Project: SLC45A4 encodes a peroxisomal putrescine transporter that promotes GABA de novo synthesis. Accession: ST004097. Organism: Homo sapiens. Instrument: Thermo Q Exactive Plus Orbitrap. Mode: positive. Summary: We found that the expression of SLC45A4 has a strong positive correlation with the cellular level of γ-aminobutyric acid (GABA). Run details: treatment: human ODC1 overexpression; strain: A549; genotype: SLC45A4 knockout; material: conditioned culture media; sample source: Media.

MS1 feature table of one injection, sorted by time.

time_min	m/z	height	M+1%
13.14	89.054	8.8e4	-
13.15	116.046	1.5e5	-
13.15	150.076	5.0e4	-
13.15	155.107	3.8e4	-
13.16	201.037	4.2e4	-
13.16	178.072	3.9e4	-
13.16	204.123	3.8e4	-
13.16	154.086	3.7e4	-
13.16	89.048	4.7e4	-
13.16	112.040	3.9e4	-
13.17	117.030	4.7e4	-
13.17	131.082	4.5e4	-
13.17	202.107	4.0e4	-
13.18	198.185	4.0e4	-
13.18	256.263	3.8e4	-
13.19	114.067	4.6e4	-
13.21	151.087	3.8e4	-
13.21	318.264	4.6e4	-
13.21	135.067	3.8e4	-
13.21	145.061	3.7e4	-
13.22	162.076	1.1e5	-
13.22	160.097	5.0e4	-
13.22	98.061	4.6e4	-
13.22	284.870	3.8e4	-
13.22	302.196	3.8e4	-
13.22	272.258	3.7e4	-
13.22	128.107	3.7e4	-
13.22	101.060	5.5e4	-
13.22	210.113	5.0e4	-
13.22	181.134	4.2e4	-
13.22	179.128	3.9e4	-
13.22	154.123	3.9e4	-
13.22	111.081	3.8e4	-
13.23	157.050	4.7e4	-
13.23	372.259	4.4e4	-
13.23	183.113	4.1e4	-
13.23	155.076	4.0e4	-
13.25	185.081	3.8e4	-
13.25	262.888	5.2e4	-
13.25	182.082	4.3e4	-
